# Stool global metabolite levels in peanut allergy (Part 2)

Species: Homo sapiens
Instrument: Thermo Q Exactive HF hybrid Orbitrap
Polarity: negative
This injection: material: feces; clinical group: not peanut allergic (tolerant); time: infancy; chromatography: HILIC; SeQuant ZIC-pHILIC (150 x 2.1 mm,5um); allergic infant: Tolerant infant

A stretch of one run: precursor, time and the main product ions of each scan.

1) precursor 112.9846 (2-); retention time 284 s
68.9947,999;83.4443,20;112.9852,70

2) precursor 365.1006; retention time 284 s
93.0337,115;94.0365,61;114.0372,47;123.0440,42;133.0278,74;134.0316,52;149.0218,47;150.0252,20;192.0776,112;193.0812,165;201.0612,43;243.1134,22;244.1172,174;249.0345,93;250.0376,175;285.0395,59;286.1202,124;287.1235,999;331.1129,203;365.1011,422

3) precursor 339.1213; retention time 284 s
93.0332,51;94.0367,44;95.0489,19;123.0445,106;124.0474,51;132.0209,21;132.9231,24;133.0277,50;134.0319,55;151.9663,73;155.0444,21;165.0665,23;166.0690,42;166.0981,165;167.1018,173;201.0618,41;244.1179,142;260.1394,95;261.1442,510;265.1032,93;322.0948,24;339.1216,999

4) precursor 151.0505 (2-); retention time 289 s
77.0367,182;77.0415,226;77.0461,254;77.9362,151;80.5090,192;82.6260,148;84.2058,207;88.1043,173;88.1438,158;92.4179,227;96.2195,184;107.1869,177;107.8730,183;108.0392,184;118.9900,177;132.9783,242;136.0151,592;138.5587,199;151.0492,999;155.0989,202;155.1120,193;164.5224,140

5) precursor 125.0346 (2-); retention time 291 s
56.5579,30;58.9360,41;62.1944,30;64.4168,35;75.7911,30;75.9445,32;77.8291,34;77.9434,33;79.1928,38;79.2637,36;79.3186,35;81.0333,39;82.6416,30;82.9634,36;100.4700,36;107.8812,42;109.5728,27;125.0348,999;133.1268,48

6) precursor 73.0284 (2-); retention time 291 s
50.7166,32;67.4322,35;70.6970,37;70.7079,32;71.0123,228;73.0285,999;75.9771,41;76.0134,40;76.0874,36;77.9481,33;79.3256,53;79.3374,40;79.3890,51;79.4737,35;82.9862,39;82.9973,34;83.0673,37;83.1400,41;87.0944,40

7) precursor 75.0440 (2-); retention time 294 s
59.0128,131;59.9660,72;71.0126,97;73.0285,999;93.0000,25

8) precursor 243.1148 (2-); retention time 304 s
79.9559,14;93.0336,33;95.0492,23;96.9591,151;100.0029,6;123.0444,65;132.0208,74;133.0286,142;133.1775,5;148.0396,13;173.0474,11;200.0586,38;243.1151,999;345.1376,9

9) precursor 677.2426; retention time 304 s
93.0336,49;123.0444,81;132.0206,30;133.0301,27;165.0666,21;166.0979,90;243.1144,41;260.1409,307;264.0992,75;338.1186,999;677.2479,50

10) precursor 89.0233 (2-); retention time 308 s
64.4136,19;70.6936,21;73.6596,18;73.7085,18;73.7284,21;73.7327,21;76.9054,27;76.9101,20;76.9279,23;76.9573,19;76.9717,31;77.9398,24;80.3292,20;80.3826,21;80.4300,18;80.4345,19;84.0491,19;84.0552,19;87.0076,28;89.0234,999;96.2211,19;107.8739,24

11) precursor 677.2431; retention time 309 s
93.0335,37;123.0442,74;132.0206,23;133.0290,24;165.0664,25;166.0979,90;243.1147,41;260.1408,324;264.0995,67;338.1187,999;677.2453,50

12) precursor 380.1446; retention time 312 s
118.0285,66;119.0491,20;147.0316,25;148.0399,322;149.0431,199;158.0471,69;159.0506,54;200.0585,40;201.0667,359;202.0701,422;213.0667,198;214.0703,300;320.1122,25;363.1184,960;380.1450,999

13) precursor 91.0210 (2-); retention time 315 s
59.9663,119;74.9897,999;75.9613,42;91.0211,152;93.0004,655

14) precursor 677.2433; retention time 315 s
93.0336,42;123.0443,82;132.0208,25;133.0287,28;165.0664,24;166.0980,82;243.1142,47;260.1409,307;264.0992,61;338.1187,999;677.2445,40

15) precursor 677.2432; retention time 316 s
93.0336,43;123.0443,80;132.0209,27;133.0286,22;165.0669,21;166.0981,80;243.1141,45;260.1410,305;264.0996,73;338.1188,999;677.2452,52

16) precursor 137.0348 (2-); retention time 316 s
66.0338,35;93.0449,999;137.0349,286

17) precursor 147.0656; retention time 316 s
71.0492,572;73.0280,24;77.9412,18;89.0232,22;92.0458,19;107.8830,20;129.0545,27;147.0657,999

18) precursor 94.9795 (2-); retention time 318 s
76.9690,999;94.9797,408

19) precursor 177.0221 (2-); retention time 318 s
59.0128,19;70.6972,17;72.9921,414;75.0077,252;77.2084,15;77.9455,18;83.0126,19;84.3195,17;84.3488,20;84.3840,13;85.0286,165;99.9980,33;107.8819,16;115.0090,16;133.0539,28;138.4017,15;155.1897,21;159.0122,23;161.7773,13;177.0224,999;183.3577,19;184.4865,19

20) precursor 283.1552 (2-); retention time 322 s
57.0333,6;58.9359,6;59.0125,7;71.0126,17;73.8659,6;75.0076,74;77.1775,6;77.1946,5;84.3385,6;84.3612,6;85.0285,51;87.0078,8;88.3312,5;99.0079,8;113.0233,18;155.3254,6;253.1461,6;274.1505,31;283.1556,999;300.3259,11;391.2860,107

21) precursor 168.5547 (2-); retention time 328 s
65.0020,56;73.0105,51;76.9686,52;77.9417,50;80.6958,57;83.0123,143;93.0332,227;96.9585,173;107.0125,58;107.8775,51;123.0438,174;125.0231,60;132.0203,137;133.0285,321;133.2234,60;150.9875,999;151.0023,510;152.9679,277;155.3985,78;166.0982,521;200.0574,139;243.1135,47

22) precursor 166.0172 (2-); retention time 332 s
79.9563,451;80.9644,23;166.0175,999

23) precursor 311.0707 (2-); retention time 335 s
139.0089,80;140.0168,65;182.0278,999

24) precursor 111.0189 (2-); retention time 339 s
54.1234,15;67.3454,13;67.5054,17;70.6928,19;83.8657,17;83.9896,17;86.3584,18;87.5993,13;87.8368,16;107.8713,19;111.0190,999

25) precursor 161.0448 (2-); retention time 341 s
59.0126,125;71.0125,82;71.0489,73;73.0284,165;81.0333,73;84.1509,21;87.0078,999;89.0232,22;99.0438,74;143.0337,58;161.0454,182

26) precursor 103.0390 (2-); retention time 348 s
57.0335,675;57.3165,24;58.9330,27;64.6317,24;66.9809,26;70.6937,28;73.6439,24;76.8785,33;77.8293,31;92.0800,32;92.2160,30;96.2212,42;103.0391,999;107.8714,37

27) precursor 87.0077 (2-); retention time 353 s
58.9377,101;64.2016,69;64.4175,81;70.6989,68;72.9850,78;73.4775,94;73.6236,69;76.2222,82;77.9458,99;83.8369,88;87.0079,999;89.0774,83;92.0106,80

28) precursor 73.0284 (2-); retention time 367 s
73.0285,999

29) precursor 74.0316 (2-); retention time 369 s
58.9365,6;70.4003,5;70.5924,7;74.0318,999;84.0621,6;87.9631,5;87.9683,6

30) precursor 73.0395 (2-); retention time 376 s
73.0285,999

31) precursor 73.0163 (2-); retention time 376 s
73.0284,999

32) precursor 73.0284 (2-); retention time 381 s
73.0285,999

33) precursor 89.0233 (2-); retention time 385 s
54.0319,14;57.6725,15;58.6745,15;65.3385,16;73.7354,19;76.9482,18;77.2018,19;84.1228,22;84.2593,21;84.3212,17;84.3279,19;84.3723,19;86.3632,17;89.0234,999;97.1856,20;109.9524,20

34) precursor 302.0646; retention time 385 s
66.9579,23;82.9531,999

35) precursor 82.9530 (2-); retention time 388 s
66.9582,76;82.9532,999

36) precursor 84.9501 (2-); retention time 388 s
68.9552,67;84.9502,999

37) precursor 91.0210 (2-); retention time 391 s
59.9662,107;74.9897,999;75.9611,39;91.0211,179;93.0003,674

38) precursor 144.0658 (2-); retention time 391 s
52.4233,34;54.1328,47;58.0285,248;62.7051,35;64.4242,38;73.7390,41;73.7609,43;77.9506,52;84.0440,68;96.2373,53;100.0758,786;102.0551,999;121.7957,47;126.0550,286;132.9689,43;134.1822,42;144.0659,824;155.0824,51;155.0944,75

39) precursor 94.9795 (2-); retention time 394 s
76.9690,999;94.9796,413

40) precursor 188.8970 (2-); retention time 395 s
82.9531,999;188.8973,48

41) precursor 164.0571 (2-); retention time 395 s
66.0085,8;106.0276,176;121.0512,62;133.0146,24;147.0298,40;147.0437,11;149.0337,50;164.0573,999

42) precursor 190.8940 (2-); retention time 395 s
81.9521,22;82.9531,952;84.9502,999;85.0284,61;113.0434,35;129.0188,27;147.0291,49;190.8939,88

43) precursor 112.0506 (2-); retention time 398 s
68.0003,6;69.0082,6;110.0347,8;112.0507,999

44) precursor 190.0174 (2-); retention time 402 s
76.0216,401;79.9563,999;112.0395,840;133.1725,21;146.0445,43;150.0134,301;150.5146,24;151.0027,50;190.0176,96

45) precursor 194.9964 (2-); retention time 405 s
79.9562,39;80.9642,940;194.9967,999

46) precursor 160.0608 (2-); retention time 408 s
55.0178,27;58.0286,91;58.9394,21;70.0286,83;71.0490,61;72.0442,22;74.0237,999;84.0443,104;88.0392,60;96.2321,21;98.0237,172;98.0601,177;104.0342,71;112.0395,95;116.0347,227;116.0495,432;130.0501,433;133.0831,21;160.0609,581

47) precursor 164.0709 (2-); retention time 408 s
72.0081,254;106.0275,374;120.0439,38;121.0511,153;133.0140,41;147.0443,999;149.0337,116;164.0708,960

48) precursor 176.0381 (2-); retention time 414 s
63.9614,79;70.9821,10;77.1599,6;84.3360,6;86.3708,7;93.0336,7;96.2310,6;114.0374,259;133.2109,8;135.0443,27;155.3802,10;173.0444,6;176.0384,999;179.0344,28;183.5773,6

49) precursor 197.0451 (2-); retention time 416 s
82.9600,93;137.0237,999;197.0458,431

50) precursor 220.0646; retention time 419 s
70.9083,116;72.0080,744;73.9189,101;73.9593,110;77.9455,147;78.0953,98;107.8846,153;128.0343,888;133.0978,129;176.0464,144;220.0652,999

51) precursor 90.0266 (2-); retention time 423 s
58.9408,23;67.9656,22;70.8024,22;73.9091,25;73.9135,25;77.1184,30;77.1579,28;77.1625,32;80.5199,23;80.5431,22;80.6307,25;84.3329,36;86.3722,26;90.0268,999;92.5578,30;96.2384,27;107.3406,24;107.8888,39

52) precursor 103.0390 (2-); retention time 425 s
54.1339,52;56.2340,38;59.0128,999;59.1029,37;64.4215,35;84.2710,39;89.3334,45;96.2366,62;103.0388,260;107.8931,51

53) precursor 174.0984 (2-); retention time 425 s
75.0119,245;77.9432,21;84.1914,20;98.0780,21;132.0655,75;155.2616,20;156.0748,892;174.0986,999

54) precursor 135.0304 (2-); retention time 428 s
59.0126,23;65.0135,77;66.0085,13;71.0126,13;73.0282,26;85.0286,41;92.0244,583;135.0305,999

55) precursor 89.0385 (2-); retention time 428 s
71.0129,965;77.9489,216;87.0078,999

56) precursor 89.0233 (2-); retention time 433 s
71.0128,28;87.0079,17;89.0235,999

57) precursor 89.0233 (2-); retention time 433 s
71.0129,37;77.3301,5;87.0073,22;89.0235,999;107.8805,6

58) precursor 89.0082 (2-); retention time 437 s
71.0129,999;87.0078,648

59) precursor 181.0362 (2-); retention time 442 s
69.0085,18;83.0241,22;96.0193,16;110.0349,15;122.0225,11;123.0064,9;138.0302,163;156.0412,7;166.0132,15;181.0365,999

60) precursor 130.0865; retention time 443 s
51.9723,7;58.9334,12;77.0471,11;77.0682,17;77.9367,10;107.8735,16;112.8940,9;130.0866,999

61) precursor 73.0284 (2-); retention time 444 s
61.2091,5;64.4201,6;70.7998,5;73.0285,999;77.0682,6;77.2516,5;80.5928,7;84.0388,5;84.2334,7;86.3689,7

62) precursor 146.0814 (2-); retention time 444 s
58.9369,45;70.6996,41;70.7622,38;73.9899,40;76.0382,37;76.1289,41;77.2630,40;77.9467,41;80.7154,42;80.7321,39;83.1535,36;96.2278,52;98.0238,511;100.0395,288;102.0560,38;107.8830,56;133.1124,67;133.1222,45;146.0813,999;155.2669,58;159.0673,41

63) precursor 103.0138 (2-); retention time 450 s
59.0240,999;73.0284,135;107.8722,24
